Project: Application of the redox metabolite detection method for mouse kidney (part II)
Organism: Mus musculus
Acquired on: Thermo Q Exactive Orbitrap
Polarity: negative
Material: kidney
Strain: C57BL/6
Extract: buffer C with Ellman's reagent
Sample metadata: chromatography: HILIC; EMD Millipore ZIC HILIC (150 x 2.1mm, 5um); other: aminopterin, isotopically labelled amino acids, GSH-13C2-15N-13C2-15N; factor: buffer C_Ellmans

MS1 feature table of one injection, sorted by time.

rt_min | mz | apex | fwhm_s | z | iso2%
2.85 | 310.003 | 1.1e6 | 13 | 1 | -
2.85 | 101.061 | 5.1e5 | 85 | - | -
2.85 | 397.947 | 4.7e5 | 19 | 1 | -
2.85 | 83.014 | 3.3e5 | 10 | - | -
2.85 | 533.991 | 2.7e5 | 12 | - | -
2.85 | 126.012 | 2.6e5 | 13 | - | -
2.85 | 144.975 | 1.8e5 | 59 | - | -
2.85 | 155.108 | 1.5e5 | 9 | - | -
2.85 | 384.963 | 1.3e5 | 7 | - | -
2.85 | 224.083 | 8.8e4 | 4 | - | -
2.85 | 220.018 | 8.4e4 | 13 | - | -
2.85 | 318.998 | 8.2e4 | 4 | - | -
2.85 | 222.993 | 8.1e4 | 7 | - | -
2.85 | 163.062 | 8.0e4 | 7 | - | -
2.87 | 150.002 | 1.6e5 | 22 | - | -
2.87 | 121.998 | 1.4e5 | 16 | - | -
2.87 | 185.082 | 1.1e5 | 7 | - | -
2.87 | 442.932 | 9.8e4 | 15 | - | -
2.87 | 166.985 | 9.4e4 | 10 | - | -
2.87 | 307.081 | 8.3e4 | 4 | - | -
2.87 | 304.236 | 8.2e4 | 6 | - | -
2.89 | 430.109 | 2.8e5 | 21 | - | -
2.90 | 246.992 | 4.0e5 | 11 | 1 | -
2.90 | 248.096 | 3.8e5 | 19 | - | -
2.90 | 204.051 | 3.5e5 | 19 | - | -
2.90 | 171.066 | 1.3e5 | 29 | - | -
2.90 | 127.076 | 1.3e5 | 15 | - | -
2.90 | 96.985 | 1.1e5 | 24 | - | -
2.90 | 514.673 | 9.9e4 | 6 | - | -
2.90 | 162.023 | 8.2e4 | 10 | - | -
2.92 | 428.112 | 8.9e5 | 24 | - | -
2.92 | 143.071 | 1.5e5 | 35 | - | -
2.92 | 90.971 | 1.1e5 | 46 | - | -
2.92 | 255.160 | 9.0e4 | 6 | - | -
2.92 | 241.144 | 7.9e4 | 18 | - | -
2.92 | 112.999 | 7.8e4 | 6 | - | -
2.94 | 190.054 | 4.9e5 | 16 | - | -
2.94 | 133.994 | 3.4e5 | 44 | - | -
2.94 | 148.989 | 3.1e5 | 7 | - | -
2.94 | 149.991 | 2.0e5 | 51 | - | -
2.94 | 179.006 | 1.3e5 | 7 | - | -
2.94 | 145.051 | 1.3e5 | 44 | - | -
2.94 | 98.025 | 1.1e5 | 9 | - | -
2.94 | 213.186 | 1.1e5 | 9 | - | -
2.97 | 156.067 | 5.2e5 | 18 | - | -
2.97 | 130.017 | 1.1e5 | 13 | - | -
2.97 | 396.948 | 9.3e4 | 19 | - | -
2.97 | 374.201 | 8.2e4 | 4 | - | -
2.97 | 245.093 | 8.0e4 | 4 | - | -
2.99 | 222.970 | 1.2e5 | 15 | - | -
2.99 | 297.098 | 9.7e5 | 21 | - | -
2.99 | 122.995 | 7.7e5 | 70 | - | -
2.99 | 179.989 | 5.0e5 | 62 | - | -
2.99 | 366.970 | 4.8e5 | 15 | - | -
2.99 | 179.992 | 4.1e5 | 69 | - | -
2.99 | 148.988 | 3.8e5 | 21 | - | -
2.99 | 120.009 | 3.8e5 | 70 | - | -
2.99 | 114.936 | 3.1e5 | 21 | - | -
2.99 | 132.929 | 2.3e5 | 15 | - | -
2.99 | 429.116 | 2.1e5 | 24 | - | -
2.99 | 306.964 | 1.8e5 | 42 | 1 | -
2.99 | 125.024 | 1.3e5 | 13 | - | -
2.99 | 134.061 | 1.1e5 | 12 | - | -
2.99 | 514.671 | 9.3e4 | 4 | - | -
2.99 | 382.985 | 8.6e4 | 4 | - | -
2.99 | 194.006 | 8.6e4 | 7 | - | -
3.02 | 144.030 | 6.8e5 | 19 | - | -
3.02 | 84.009 | 4.8e5 | 25 | - | -
3.02 | 188.093 | 3.0e5 | 22 | - | -
3.02 | 425.103 | 1.8e5 | 19 | - | -
3.02 | 123.056 | 1.4e5 | 13 | - | -
3.02 | 116.934 | 1.4e5 | 13 | - | -
3.02 | 280.236 | 1.3e5 | 6 | - | -
3.02 | 255.363 | 8.9e4 | 4 | - | -
3.02 | 344.537 | 8.2e4 | 6 | - | -
3.04 | 383.965 | 4.9e5 | 15 | - | -
3.04 | 105.936 | 4.2e5 | 22 | - | -
3.04 | 130.931 | 4.0e5 | 21 | - | -
3.04 | 123.902 | 3.2e5 | 35 | - | -
3.04 | 449.970 | 3.0e5 | 38 | 1 | -
3.04 | 311.915 | 2.4e5 | 14 | - | -
3.04 | 107.934 | 2.2e5 | 19 | - | -
3.04 | 135.002 | 1.9e5 | 44 | - | -
3.04 | 298.101 | 1.9e5 | 18 | - | -
3.04 | 194.869 | 1.7e5 | 10 | - | -
3.04 | 417.119 | 1.6e5 | 13 | - | -
3.04 | 196.867 | 1.5e5 | 12 | - | -
3.04 | 122.033 | 1.4e5 | 10 | - | -
3.04 | 320.881 | 1.3e5 | 6 | - | -
3.04 | 284.956 | 1.1e5 | 19 | - | -
3.04 | 273.091 | 1.1e5 | 6 | - | -
3.04 | 212.835 | 1.1e5 | 12 | - | -
3.04 | 245.093 | 9.2e4 | 4 | - | -
3.07 | 201.113 | 3.5e5 | 19 | - | -
3.07 | 378.988 | 2.7e5 | 11 | - | -
3.07 | 154.087 | 1.7e5 | 18 | - | -
3.07 | 223.980 | 1.7e5 | 18 | - | -
3.07 | 159.103 | 1.5e5 | 28 | - | -
3.07 | 125.900 | 1.2e5 | 16 | - | -
3.07 | 313.913 | 1.1e5 | 13 | - | -
3.07 | 141.092 | 1.1e5 | 15 | - | -
3.07 | 239.165 | 8.9e4 | 7 | - | -
3.07 | 227.071 | 8.4e4 | 16 | - | -
3.07 | 135.045 | 8.4e4 | 6 | - | -
3.07 | 236.002 | 7.9e4 | 3 | - | -
3.09 | 319.140 | 6.9e5 | 19 | - | -
3.09 | 465.073 | 3.1e5 | 13 | - | -
3.09 | 96.977 | 2.9e5 | 13 | - | -
3.09 | 151.993 | 2.6e5 | 66 | - | -
3.09 | 122.968 | 2.4e5 | 47 | - | -
3.09 | 307.960 | 1.8e5 | 12 | - | -
3.09 | 243.135 | 1.5e5 | 9 | - | -
3.09 | 225.981 | 1.2e5 | 9 | - | -
3.09 | 447.004 | 9.6e4 | 6 | - | -
3.09 | 322.878 | 8.7e4 | 7 | - | -
3.09 | 430.091 | 8.5e4 | 4 | - | -
3.09 | 145.123 | 8.0e4 | 13 | - | -
3.12 | 382.973 | 7.7e5 | 17 | - | -
3.12 | 178.984 | 5.6e5 | 23 | - | -
3.12 | 468.953 | 3.7e5 | 29 | 1 | -
3.12 | 151.001 | 1.9e5 | 40 | - | -
3.12 | 222.970 | 1.4e5 | 4 | - | -
3.12 | 150.002 | 1.3e5 | 9 | - | -
3.12 | 154.015 | 9.7e4 | 10 | - | -
3.14 | 290.979 | 1.0e6 | 17 | 1 | 9
3.14 | 178.985 | 4.3e5 | 7 | - | -
3.14 | 94.006 | 1.3e5 | 9 | - | -
3.14 | 94.993 | 8.4e4 | 9 | - | -
3.14 | 155.000 | 8.4e4 | 9 | - | -
3.17 | 125.036 | 9.3e5 | 15 | - | -
3.17 | 224.978 | 8.5e5 | 50 | - | -
3.17 | 203.050 | 5.9e5 | 16 | - | -
3.17 | 149.994 | 4.4e5 | 56 | - | -
3.17 | 238.977 | 1.5e5 | 4 | - | -
3.17 | 320.143 | 1.4e5 | 10 | - | -
3.17 | 105.019 | 1.2e5 | 10 | - | -
3.17 | 161.046 | 9.7e4 | 9 | - | -
3.19 | 76.970 | 6.9e5 | 113 | - | -
3.19 | 93.035 | 2.7e5 | 53 | - | -
3.19 | 75.009 | 1.8e5 | 13 | - | -
3.19 | 286.919 | 1.4e5 | 7 | - | -
3.19 | 163.113 | 1.3e5 | 7 | - | -
3.19 | 241.083 | 1.3e5 | 10 | - | -
3.19 | 262.153 | 1.0e5 | 6 | - | -
3.19 | 169.087 | 8.6e4 | 9 | - | -
3.19 | 277.983 | 8.5e4 | 4 | - | -
3.19 | 220.019 | 8.3e4 | 3 | - | -
3.19 | 227.071 | 7.7e4 | 7 | - | -
3.21 | 392.986 | 1.3e5 | 15 | - | -
3.21 | 260.150 | 3.0e5 | 12 | - | -
3.21 | 367.981 | 2.6e5 | 16 | - | -
3.21 | 148.024 | 2.6e5 | 53 | - | -
3.21 | 127.015 | 2.3e5 | 16 | - | -
3.21 | 151.964 | 2.3e5 | 20 | - | -
3.21 | 174.077 | 1.8e5 | 9 | - | -
3.21 | 870.591 | 1.5e5 | 6 | - | -
3.21 | 231.135 | 1.3e5 | 4 | - | -
3.21 | 306.008 | 1.1e5 | 7 | - | -
3.21 | 250.145 | 1.1e5 | 6 | - | -
3.21 | 223.028 | 9.2e4 | 4 | - | -
3.21 | 312.172 | 8.6e4 | 7 | - | -
3.21 | 255.160 | 8.4e4 | 4 | - | -
3.21 | 365.999 | 8.1e4 | 10 | - | -
3.21 | 284.163 | 7.8e4 | 4 | - | -
3.23 | 396.999 | 4.1e5 | 23 | - | -
3.24 | 167.989 | 8.6e5 | 19 | - | -
3.24 | 178.985 | 5.1e5 | 13 | - | -
3.24 | 152.971 | 4.0e5 | 23 | - | -
3.24 | 204.976 | 3.5e5 | 15 | - | -
3.24 | 123.999 | 1.9e5 | 10 | - | -
3.24 | 201.124 | 1.7e5 | 23 | - | -
3.24 | 189.113 | 1.7e5 | 19 | - | -
3.24 | 168.966 | 1.5e5 | 13 | - | -
3.24 | 185.155 | 1.5e5 | 7 | - | -
3.24 | 188.002 | 1.4e5 | 10 | - | -
3.24 | 461.907 | 1.2e5 | 20 | - | -
3.24 | 267.233 | 1.1e5 | 9 | - | -
3.24 | 413.959 | 1.1e5 | 10 | - | -
3.24 | 337.980 | 1.0e5 | 4 | - | -
3.24 | 227.140 | 8.9e4 | 6 | - | -
3.24 | 122.033 | 8.6e4 | 6 | - | -
3.24 | 222.993 | 8.3e4 | 6 | - | -
3.24 | 513.665 | 8.0e4 | 4 | - | -
3.26 | 180.996 | 3.7e5 | 65 | - | -
3.26 | 99.009 | 3.2e5 | 19 | - | -
3.26 | 182.484 | 3.1e5 | 18 | - | -
3.26 | 209.003 | 2.6e5 | 41 | - | -
3.26 | 321.985 | 1.1e5 | 6 | - | -
3.26 | 227.071 | 9.5e4 | 3 | - | -
3.26 | 74.025 | 9.2e4 | 6 | - | -
3.26 | 672.910 | 9.2e4 | 7 | - | -
3.26 | 279.135 | 8.8e4 | 4 | - | -
3.26 | 599.321 | 8.0e4 | 4 | - | -
3.28 | 327.072 | 1.4e5 | 16 | - | -
3.29 | 150.986 | 8.6e5 | 19 | - | -
3.29 | 176.039 | 4.7e5 | 18 | - | -
3.29 | 131.035 | 2.4e5 | 19 | - | -
3.29 | 262.974 | 1.4e5 | 34 | - | -
3.29 | 125.900 | 1.2e5 | 6 | - | -
3.29 | 307.081 | 1.0e5 | 6 | - | -
3.31 | 128.035 | 2.2e5 | 18 | - | -
3.31 | 294.179 | 1.7e5 | 7 | - | -
3.31 | 488.912 | 1.5e5 | 9 | - | -
3.31 | 188.072 | 1.2e5 | 13 | - | -
3.31 | 382.551 | 1.0e5 | 4 | - | -
3.31 | 255.364 | 7.9e4 | 6 | - | -
3.34 | 179.000 | 4.7e5 | 9 | - | -
3.34 | 150.002 | 1.6e5 | 10 | - | -
3.34 | 224.986 | 1.5e5 | 3 | - | -
3.34 | 392.102 | 1.5e5 | 6 | - | -
3.34 | 384.943 | 1.1e5 | 4 | - | -
3.34 | 90.971 | 1.0e5 | 6 | - | -
3.34 | 398.001 | 8.1e4 | 6 | - | -
3.36 | 184.952 | 4.2e5 | 9 | - | -
3.36 | 114.968 | 3.6e5 | 9 | - | -
3.36 | 260.923 | 3.4e5 | 9 | - | -
3.36 | 426.976 | 2.6e5 | 7 | - | -
3.36 | 249.150 | 2.6e5 | 10 | - | -
3.36 | 85.030 | 2.1e5 | 26 | - | -
3.36 | 144.976 | 1.4e5 | 6 | - | -
3.36 | 109.987 | 1.4e5 | 7 | - | -
3.36 | 169.008 | 1.1e5 | 6 | - | -
3.36 | 322.980 | 1.1e5 | 15 | - | -
3.36 | 280.237 | 1.1e5 | 4 | - | -
3.36 | 427.910 | 1.1e5 | 9 | - | -
3.36 | 464.893 | 9.7e4 | 7 | - | -
3.36 | 251.104 | 9.0e4 | 4 | - | -
3.38 | 167.994 | 8.5e5 | 17 | - | -
3.38 | 448.919 | 7.1e5 | 12 | 1 | 16
3.38 | 95.980 | 6.0e5 | 117 | - | -
3.38 | 248.079 | 5.5e5 | 16 | - | -
3.38 | 426.961 | 4.1e5 | 10 | - | -
3.38 | 105.022 | 2.9e5 | 13 | - | -
3.38 | 151.051 | 2.6e5 | 13 | - | -
3.38 | 153.007 | 2.2e5 | 12 | - | -
3.38 | 230.955 | 2.0e5 | 7 | - | -
3.38 | 235.121 | 1.4e5 | 9 | - | -
3.38 | 335.946 | 1.4e5 | 13 | - | -
3.38 | 270.008 | 1.3e5 | 15 | - | -
3.38 | 188.953 | 1.3e5 | 10 | - | -
3.38 | 71.014 | 1.3e5 | 7 | - | -
3.38 | 231.135 | 1.3e5 | 10 | - | -
3.38 | 263.954 | 1.1e5 | 7 | - | -
3.38 | 522.219 | 1.0e5 | 10 | - | -
3.41 | 129.019 | 5.8e5 | 28 | - | -
3.41 | 199.997 | 5.5e5 | 12 | - | -
3.41 | 187.960 | 5.1e5 | 13 | - | -
3.41 | 854.887 | 4.5e5 | 9 | - | -
3.41 | 106.736 | 2.1e5 | 12 | - | -
3.41 | 97.983 | 1.9e5 | 51 | - | -
3.43 | 268.046 | 1.1e6 | 17 | 1 | -
3.43 | 430.928 | 7.5e5 | 14 | 1 | -
3.43 | 382.948 | 7.2e5 | 19 | - | -
3.43 | 183.066 | 5.7e5 | 13 | - | -
3.43 | 139.964 | 4.4e5 | 10 | - | -
3.43 | 213.466 | 4.3e5 | 12 | - | -
3.43 | 141.955 | 3.4e5 | 7 | - | -
3.43 | 186.965 | 3.3e5 | 9 | - | -
3.43 | 169.014 | 3.2e5 | 12 | - | -
3.43 | 113.960 | 2.5e5 | 9 | - | -
3.43 | 404.929 | 1.4e5 | 7 | - | -
3.43 | 286.920 | 1.1e5 | 3 | - | -
3.46 | 213.963 | 3.7e5 | 10 | - | -
3.46 | 125.997 | 3.5e5 | 7 | - | -
3.46 | 96.977 | 3.2e5 | 13 | - | -
3.46 | 294.179 | 1.7e5 | 4 | - | -
3.48 | 123.009 | 1.1e6 | 17 | - | -
3.48 | 142.963 | 9.5e5 | 17 | - | -
3.48 | 291.957 | 7.4e5 | 11 | - | -
3.48 | 128.964 | 6.3e5 | 16 | - | -
3.48 | 166.054 | 6.0e5 | 137 | - | -
3.48 | 302.967 | 5.5e5 | 5 | - | -
3.48 | 190.970 | 4.7e5 | 6 | - | -
3.48 | 168.984 | 3.5e5 | 20 | - | -
3.48 | 425.102 | 3.4e5 | 3 | - | -
3.48 | 520.963 | 1.9e5 | 7 | - | -
3.51 | 127.972 | 6.5e5 | 9 | - | -
3.51 | 92.014 | 3.9e5 | 12 | - | -
3.51 | 258.007 | 3.4e5 | 5 | - | -
3.53 | 136.994 | 6.4e5 | 72 | - | -
3.53 | 335.135 | 5.0e5 | 7 | - | -
3.53 | 261.996 | 4.2e5 | 6 | - | -
3.53 | 395.176 | 4.2e5 | 4 | - | -
3.53 | 277.995 | 3.6e5 | 4 | - | -
3.55 | 309.984 | 6.3e5 | 6 | - | -
3.55 | 417.951 | 5.6e5 | 7 | - | -
3.58 | 174.002 | 1.1e6 | 6 | - | -
3.58 | 276.988 | 9.2e5 | 7 | - | -
3.58 | 366.970 | 5.5e5 | 11 | - | -
3.60 | 234.969 | 9.2e5 | 3 | - | -
3.62 | 395.008 | 9.1e5 | 6 | - | -
3.63 | 277.995 | 9.1e5 | 4 | - | -
3.65 | 262.977 | 7.5e5 | 7 | - | -
3.72 | 395.045 | 8.9e5 | 4 | - | -
3.93 | 309.984 | 7.4e5 | 6 | - | -
4.10 | 395.940 | 8.3e5 | 6 | - | -
4.18 | 259.965 | 6.5e5 | 7 | - | -
4.35 | 288.917 | 6.8e5 | 6 | - | -
4.37 | 395.008 | 7.8e5 | 6 | - | -
4.37 | 255.098 | 5.0e5 | 8 | - | -
4.37 | 395.023 | 4.5e5 | 7 | - | -
4.37 | 291.974 | 3.3e5 | 6 | - | -
4.40 | 256.237 | 4.3e5 | 22 | - | -
4.40 | 427.941 | 3.6e5 | 4 | - | -
4.40 | 183.971 | 2.9e5 | 7 | - | -
4.40 | 394.753 | 2.8e5 | 7 | - | -
4.42 | 259.018 | 8.3e5 | 19 | - | -
4.42 | 584.977 | 6.4e5 | 13 | 1 | -
4.42 | 117.019 | 6.2e5 | 15 | - | -
4.42 | 279.233 | 4.6e5 | 3 | - | -
4.42 | 813.927 | 4.4e5 | 10 | - | -
4.42 | 228.951 | 3.6e5 | 12 | - | -
4.42 | 168.045 | 3.5e5 | 10 | - | -
4.42 | 105.022 | 3.3e5 | 7 | - | -
4.42 | 254.698 | 3.2e5 | 5 | - | -
4.45 | 352.991 | 6.5e5 | 15 | - | -
4.45 | 794.938 | 4.8e5 | 9 | - | -
4.45 | 531.943 | 3.1e5 | 12 | - | -
4.47 | 153.989 | 3.7e5 | 23 | - | -
4.47 | 395.173 | 3.0e5 | 7 | - | -
4.47 | 372.957 | 1.7e5 | 6 | - | -
4.50 | 115.076 | 7.2e5 | 278 | - | -
4.50 | 253.218 | 6.0e5 | 8 | - | -
4.50 | 243.985 | 2.0e5 | 4 | - | -
4.50 | 343.968 | 2.0e5 | 4 | - | -
4.50 | 305.979 | 1.6e5 | 6 | - | -
4.50 | 335.135 | 1.6e5 | 7 | - | -
4.51 | 481.972 | 1.9e5 | 15 | - | -
4.52 | 258.008 | 4.4e5 | 4 | - | -
4.52 | 168.082 | 3.8e5 | 12 | - | -
4.52 | 311.169 | 3.5e5 | 37 | - | -
4.52 | 185.112 | 3.3e5 | 22 | - | -
4.52 | 395.015 | 3.1e5 | 5 | - | -
4.52 | 84.009 | 2.8e5 | 7 | - | -
4.52 | 344.036 | 2.8e5 | 4 | - | -
4.52 | 395.179 | 2.8e5 | 7 | - | -
4.52 | 171.103 | 2.5e5 | 7 | - | -
4.52 | 394.758 | 2.3e5 | 9 | - | -
4.52 | 257.934 | 2.2e5 | 10 | - | -
4.52 | 257.872 | 2.1e5 | 10 | - | -
4.52 | 556.327 | 1.7e5 | 6 | - | -
4.54 | 95.980 | 7.0e5 | 66 | - | -
4.54 | 171.015 | 3.8e5 | 19 | - | -
4.54 | 351.012 | 3.5e5 | 12 | - | -
4.54 | 165.041 | 2.7e5 | 6 | - | -
4.54 | 235.170 | 2.3e5 | 4 | - | -
4.54 | 339.200 | 2.0e5 | 13 | - | -
4.54 | 483.897 | 1.7e5 | 7 | - | -
4.57 | 417.950 | 5.0e5 | 10 | - | -
4.57 | 428.933 | 3.9e5 | 8 | - | -
4.57 | 561.991 | 3.9e5 | 15 | - | -
4.57 | 144.996 | 3.7e5 | 10 | - | -
4.57 | 115.040 | 3.0e5 | 13 | - | -
4.57 | 278.012 | 2.0e5 | 21 | - | -
4.57 | 553.004 | 1.8e5 | 7 | - | -
4.59 | 168.003 | 5.1e5 | 22 | - | -
4.59 | 147.066 | 4.2e5 | 15 | - | -
4.59 | 277.944 | 2.5e5 | 9 | - | -
4.59 | 123.009 | 2.3e5 | 10 | - | -
4.59 | 432.921 | 2.0e5 | 10 | - | -
4.61 | 230.019 | 4.0e5 | 8 | - | -
4.62 | 394.931 | 5.6e5 | 13 | - | -
4.62 | 394.923 | 5.2e5 | 6 | - | -
4.62 | 181.495 | 3.6e5 | 7 | - | -
4.62 | 763.566 | 3.3e5 | 16 | - | -
4.62 | 254.698 | 3.3e5 | 9 | - | -
4.62 | 395.172 | 2.2e5 | 4 | - | -
4.62 | 276.009 | 2.1e5 | 6 | - | -
4.62 | 530.018 | 1.5e5 | 6 | - | -
4.64 | 379.979 | 2.4e5 | 7 | - | -
4.64 | 166.018 | 5.9e5 | 19 | - | -
4.64 | 96.977 | 4.9e5 | 60 | - | -
4.64 | 95.014 | 3.6e5 | 22 | - | -
4.64 | 211.010 | 2.9e5 | 13 | - | -
4.64 | 177.979 | 2.3e5 | 6 | - | -
4.64 | 226.018 | 2.2e5 | 6 | - | -
4.64 | 168.984 | 2.2e5 | 6 | - | -
4.64 | 297.153 | 1.8e5 | 4 | - | -
4.64 | 262.977 | 1.7e5 | 6 | - | -
4.66 | 231.012 | 2.8e5 | 19 | - | -
4.67 | 106.996 | 1.0e6 | 38 | - | -
4.67 | 319.003 | 7.8e5 | 24 | - | -
4.67 | 126.986 | 7.6e5 | 26 | - | -
4.67 | 196.040 | 6.9e5 | 32 | - | -
4.67 | 237.125 | 5.4e5 | 8 | - | -
4.67 | 325.185 | 4.6e5 | 17 | - | -
4.67 | 279.233 | 3.4e5 | 15 | - | -
4.67 | 228.951 | 3.2e5 | 4 | - | -
4.67 | 93.035 | 2.9e5 | 12 | - | -
4.67 | 780.952 | 2.7e5 | 29 | - | -
4.67 | 170.010 | 2.7e5 | 19 | - | -
4.67 | 295.885 | 1.8e5 | 7 | - | -
4.67 | 472.941 | 1.7e5 | 4 | - | -
4.67 | 234.969 | 1.3e5 | 4 | - | -
4.69 | 165.019 | 7.9e5 | 76 | - | -
4.69 | 151.040 | 3.6e5 | 12 | - | -
4.69 | 101.024 | 2.1e5 | 6 | - | -
4.71 | 257.963 | 2.3e5 | 7 | - | -
4.71 | 170.020 | 9.3e5 | 25 | - | -
4.71 | 217.020 | 8.3e5 | 26 | - | -
